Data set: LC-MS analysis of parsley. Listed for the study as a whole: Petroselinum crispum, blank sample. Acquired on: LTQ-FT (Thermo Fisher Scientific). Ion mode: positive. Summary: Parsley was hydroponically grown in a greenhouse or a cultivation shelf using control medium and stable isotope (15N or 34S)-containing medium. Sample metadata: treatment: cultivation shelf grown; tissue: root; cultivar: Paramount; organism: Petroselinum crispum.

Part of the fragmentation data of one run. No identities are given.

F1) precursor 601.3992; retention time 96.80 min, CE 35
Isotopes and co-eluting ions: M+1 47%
> 50 %: [343.2773	415.2654	583.5967]
10–50 %: [355.3710	416.2263	582.8315]
≤ 10 %: [221.0439	326.3398	331.2339	379.3317	393.2201	399.3494	411.3807	465.4485	467.2750	471.4198	481.3177	485.3098	498.4341	516.6214	540.8172	541.5181	548.4494	555.5925	565.4980	566.3457	568.4318	584.4765]

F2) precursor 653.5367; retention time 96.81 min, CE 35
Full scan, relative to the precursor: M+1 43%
> 50 %: [635.6372]
10–50 %: [271.2736	634.6457]
≤ 10 %: [272.1584	273.1172	365.3868	385.4361	387.1883	394.3463	399.4557	401.3461	403.1632	443.4959	449.0650	451.3993	467.5410	481.4266	503.4836	519.3841	521.2160	532.3220	593.2925	595.5071	599.7089	603.8635	609.6103	621.4727	636.5262]

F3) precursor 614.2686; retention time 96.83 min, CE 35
> 50 %: [357.0272	358.1359	595.3839]
10–50 %: [221.0553	267.1674	268.1334	269.0748	283.0649	329.1815	355.2714	356.1577	359.0988	409.3658	415.2297	427.2494	509.4295	525.7263	551.4956	553.5259	567.6548	569.5848	580.1157	583.4169	596.3320	597.4776]
≤ 10 %: [223.2439	351.1541	477.6902]

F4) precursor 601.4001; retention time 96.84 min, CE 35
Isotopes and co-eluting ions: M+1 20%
> 50 %: [343.3261	415.2164	583.5705]
10–50 %: [355.3519	416.2327	582.9335]
≤ 10 %: [325.1852	326.2845	327.3821	380.2778	381.2902	397.4642	471.5666	483.4993	485.5111	498.4478	512.5995	513.5285	527.3549	529.5375	538.6362	543.3371	548.4057	551.5206	555.5253	565.4343	566.5203	584.3297]

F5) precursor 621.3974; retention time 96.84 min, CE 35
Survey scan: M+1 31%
> 50 %: [602.4711	603.4462]
10–50 %: [407.3568	410.3721	411.4188	426.3696	431.1186	433.5286	445.1157	447.2985	489.4181	490.4846	491.5787	547.2758	549.3749	561.4435	562.9266	563.6246	575.3724	576.4141	584.4901	585.4918	589.2993]
≤ 10 %: [461.5375	532.7105	545.5786	572.2150	588.6187]

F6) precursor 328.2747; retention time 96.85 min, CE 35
> 50 %: [309.2369	310.2391]
10–50 %: [286.2434]
≤ 10 %: [97.0413	109.0971	110.9440	128.9123	130.9849	137.0056	141.0622	143.0977	155.1089	169.1180	177.0774	183.0450	191.1897	213.0632	214.1253	215.0917	227.1854	228.1687	249.2531	250.1961	268.1996	281.2062	282.3138	285.1270	291.1639]

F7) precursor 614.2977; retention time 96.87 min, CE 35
> 50 %: [356.1301	357.1030	358.1168	359.1229	415.3405	595.3879]
10–50 %: [221.1463	267.0949	269.0938	270.0970	271.0247	287.0065	309.1690	335.2360	355.2668	371.3215	375.2593	409.2182	425.2975	483.3768	501.4496	553.6224	567.5491	569.5110	577.3118	580.2331	596.4277	597.4114]

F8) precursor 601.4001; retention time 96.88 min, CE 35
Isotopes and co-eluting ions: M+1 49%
> 50 %: [343.3517	415.2459	583.3734]
10–50 %: [355.3544	416.3024]
≤ 10 %: [309.0272	325.2859	326.2991	339.4067	371.2211	385.2050	393.2689	399.3579	467.4886	471.5361	483.3540	485.5235	498.4667	499.2916	537.3134	538.5203	541.1105	548.5285	555.4041	564.9335	565.6721	566.5023	584.3499]

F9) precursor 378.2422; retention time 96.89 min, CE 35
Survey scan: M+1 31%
> 50 %: [272.2302	278.1456	280.1540]
10–50 %: [174.0865	188.1313	197.9890	224.1588	240.1086	254.1307	266.1635	268.2089	273.2566	279.1707	281.1844	294.1601]
≤ 10 %: [160.1211	172.0795	186.1497	196.1496	199.0956	200.0940	202.1268	238.2028	267.1483	270.2734	292.2142	295.2853	308.2847]

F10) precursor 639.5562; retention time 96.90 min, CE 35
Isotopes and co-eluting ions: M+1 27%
> 50 %: [389.4172	407.0795	621.5332]
10–50 %: [369.2282	371.3850	387.2118	406.4791	579.5540	603.8255	607.5704	611.5240	620.5524]
≤ 10 %: [205.0107	218.9435	309.0562	353.2623	388.3506	403.4979	404.7695	405.8272	411.2357	467.3068	551.4270	581.4717	593.5047	603.0359	604.4733	622.4631]

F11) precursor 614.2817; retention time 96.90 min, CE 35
> 50 %: [356.1559	357.0699	358.1210	595.4415	596.4944	597.3016]
10–50 %: [221.1538	267.0052	269.1092	285.1909	355.2024	359.1396	367.1910	371.3616	397.2730	415.2640	425.4163	441.4486	509.6511	511.4693	526.5899	553.3804	567.4604	568.4002	577.3930	582.0826	584.9430	598.4134]

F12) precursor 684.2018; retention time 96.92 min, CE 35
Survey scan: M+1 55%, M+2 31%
> 50 %: [429.0941]
10–50 %: [341.1273	342.1812	355.1845	430.1395	666.5238]
≤ 10 %: [207.0714	221.1249	267.1923	281.0959	325.0391	358.6514	359.6874	391.4838	431.1300	450.4221	475.1618	529.4008	585.5156	597.6922	624.0626	625.3938	626.4802	627.5316	639.4002	641.6250	652.5173	667.5286]

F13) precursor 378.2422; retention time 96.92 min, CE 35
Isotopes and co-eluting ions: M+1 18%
> 50 %: [272.2202	278.1546	280.1629]
10–50 %: [174.0713	188.1259	198.1448	224.1170	254.1409	266.1691	273.3366	279.1769	281.1906	294.1782]
≤ 10 %: [160.1042	172.1681	186.0488	196.1816	200.1300	202.1558	238.0699	240.1475	255.1053	265.1566	267.0827	268.1766	295.1733	308.2211	361.3462]

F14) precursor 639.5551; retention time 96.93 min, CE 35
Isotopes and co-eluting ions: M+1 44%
> 50 %: [389.2876	621.5645]
10–50 %: [369.3274	371.4006	387.2245	406.3845	407.0486	579.4625	611.7686	620.6580]
≤ 10 %: [205.0092	219.1224	311.3265	319.3498	339.1926	351.2418	373.2927	429.8825	483.7030	503.1857	513.4183	551.5422	561.0996	581.5908	593.2386	604.4049	607.7527	622.5884]

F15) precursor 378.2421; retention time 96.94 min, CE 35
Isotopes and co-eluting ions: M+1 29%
> 50 %: [272.2233	278.1341	280.1596]
10–50 %: [174.0727	188.1244	197.9755	224.1197	254.1339	266.2312	273.2322	279.1421	281.1875	294.2815]
≤ 10 %: [160.1150	172.0195	175.1292	186.1684	196.1699	202.1947	225.1253	238.2004	240.1350	267.1786	268.1798	270.2080	292.2529	295.1622	361.2804]

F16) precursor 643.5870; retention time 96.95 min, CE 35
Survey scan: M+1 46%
> 50 %: [624.6256	625.4960]
10–50 %: [197.1608	311.2162	392.6830	437.4192	438.6920	445.0462	449.2095	453.3519	531.5167	545.5048	546.5221	583.6105	585.1083	599.2983	613.4135	626.4328	627.4090	628.4450]
≤ 10 %: [370.6796	389.4117	489.6635	513.5567	542.8679	607.6331	614.3598	629.3791]

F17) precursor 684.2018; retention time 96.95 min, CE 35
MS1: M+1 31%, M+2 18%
> 50 %: [341.0889	429.0006]
10–50 %: [355.1445	430.0080	666.4306]
≤ 10 %: [221.2037	249.0031	267.0617	325.1644	342.1622	356.1165	358.7775	517.6871	533.5236	541.5038	542.6019	543.6386	557.3817	564.3796	598.6718	610.4809	625.4940	635.2108	639.3819	652.5283	658.2009	667.3196	667.9399]

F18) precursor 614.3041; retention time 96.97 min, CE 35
> 50 %: [357.0739	358.0963]
10–50 %: [223.1411	266.9781	269.0475	270.0018	280.9084	283.2020	355.3275	356.2133	359.1932	371.3292	415.2537	539.4241	553.5681	555.4402	567.4611	577.5197	595.4261	596.4349	597.2693]
≤ 10 %: [220.9979	255.2913	425.2537	497.3467	507.5699	579.8427	581.2289]

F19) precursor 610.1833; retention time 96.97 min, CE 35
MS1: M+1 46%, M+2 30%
> 50 %: [355.0792	356.1204]
10–50 %: [267.0313	268.0109	357.2011	593.5770]
≤ 10 %: [221.1268	222.0183	223.2253	238.9355	269.0848	281.0858	282.0921	283.1641	284.9982	285.9386	298.7680	371.0487	371.9713	372.9089	416.0462	417.2701	481.3494	491.1844	551.4766	577.9317	579.0255	594.6810]

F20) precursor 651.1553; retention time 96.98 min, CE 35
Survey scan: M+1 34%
> 50 %: [271.1617	519.2526]
10–50 %: [632.4946	633.5075]
≤ 10 %: [391.1823	403.3074	409.4444	415.2467	433.0938	441.2877	469.5272	475.1704	482.5310	489.0765	520.5198	521.3452	524.5739	549.4964	565.1135	577.1328	591.4727	603.8665	604.6692	605.7591	607.4471	615.1568	618.9207	641.8514]

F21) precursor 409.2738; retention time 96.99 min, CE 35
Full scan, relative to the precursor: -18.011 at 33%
> 50 %: [283.1442	391.3090]
10–50 %: [239.1012	249.2124	254.1711	267.1516	317.1633	351.2939	363.4095	381.3069	390.3244]
≤ 10 %: [121.0937	159.1882	174.9647	201.1037	223.1821	225.1297	229.0320	237.1885	247.1317	253.1330	265.2123	287.1230	299.2900	349.2901	373.3260	376.3897	392.3409]

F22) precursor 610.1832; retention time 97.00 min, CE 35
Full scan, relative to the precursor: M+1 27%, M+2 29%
> 50 %: [355.0835]
10–50 %: [267.0688]
≤ 10 %: [221.1060	251.0697	281.1631	284.8359	371.0964	414.9589	489.0555	549.4310	577.0014	591.4558	592.7914]

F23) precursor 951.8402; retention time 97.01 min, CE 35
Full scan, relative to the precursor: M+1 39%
> 50 %: [935.9068]
10–50 %: [697.6301	935.2838]
≤ 10 %: [354.6665	431.2719	433.1631	466.2219	480.3929	505.3911	515.2763	517.5161	521.2717	562.7211	613.6452	655.2751	661.9097	681.6080	683.2515	698.7158	701.0591	701.6862	771.3279	774.4704	789.2535	805.6581	887.8483	933.1375	934.0681]

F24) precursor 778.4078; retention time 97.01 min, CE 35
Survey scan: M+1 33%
> 50 %: [759.5981	760.4933]
10–50 %: [348.2646	362.2913	390.3389	408.3502	534.3189	703.3244]
≤ 10 %: [302.2272	306.2233	319.1812	320.1025	321.1617	324.3450	334.2877	372.2200	393.9962	498.3817	516.4216	580.4590	608.4830	626.4484	685.4256	717.2213	717.9169	718.8849	733.3828	742.5427]

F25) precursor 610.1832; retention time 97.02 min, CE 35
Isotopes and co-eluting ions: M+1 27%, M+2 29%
> 50 %: [355.1323	356.1337]
10–50 %: [267.0248	267.9924	281.1334	357.0995]
≤ 10 %: [221.0771	222.2085	223.0359	251.1245	269.0699	282.0947	283.1520	285.0316	371.0379	372.0625	373.1339	415.3165	416.3586	481.3644	537.3419	551.3247	553.5045	577.6539	578.8816	593.5430	594.4296	595.2180]

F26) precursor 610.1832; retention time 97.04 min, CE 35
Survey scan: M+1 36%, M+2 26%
> 50 %: [355.1239]
10–50 %: [266.9868]
≤ 10 %: [221.0350	249.0418	251.0803	281.1054	285.0041	371.0101	415.0385	549.3478	576.8781	591.4434	592.5590]

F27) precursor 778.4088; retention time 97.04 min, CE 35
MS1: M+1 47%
> 50 %: [760.5362]
10–50 %: [319.2466	324.2897	348.3762	390.2405	394.3176	408.4081	471.1170	498.3293	516.1001	534.4214	608.2992	703.4324	759.7062]
≤ 10 %: [276.9475	302.1790	320.3026	330.3897	362.3449	431.3672	455.1555	459.4219	505.5272	533.4633	542.5971	552.4539	592.2667	685.4861]

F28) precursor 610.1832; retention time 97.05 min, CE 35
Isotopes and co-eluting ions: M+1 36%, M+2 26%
> 50 %: [355.1507	356.1454]
10–50 %: [267.0912	357.1909	593.4984]
≤ 10 %: [221.1909	222.1568	223.1239	251.1459	268.0915	269.1178	281.1432	282.0786	283.0892	285.0933	370.4492	371.2133	372.0499	373.0629	381.3937	416.2305	417.2558	491.1371	551.7232	565.4749	577.7449	579.0569	594.6238]

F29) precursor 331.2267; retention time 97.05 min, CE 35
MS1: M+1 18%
> 50 %: [124.9880	195.0720]
10–50 %: [179.1373	189.1383	207.2262	249.2344	263.2631	275.3044	312.3226	313.3605]
≤ 10 %: [107.0516	108.9197	123.0615	133.1139	147.1371	149.1636	151.0767	161.0227	163.1353	175.1114	181.0676	193.0752	229.2726	235.2284	247.2787	261.1851	273.1205	303.2343]

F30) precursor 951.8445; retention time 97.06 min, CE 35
> 50 %: [935.7939]
10–50 %: [431.0989	697.5301]
≤ 10 %: [296.1780	337.3035	343.2930	419.5087	433.2643	447.2047	449.5259	487.4670	513.3201	515.3193	557.4387	611.4009	621.4022	681.4866	683.2859	699.6221	701.5578	727.8664	770.8494	803.5915	873.4553	888.0897	917.5595	932.7350	933.8566]
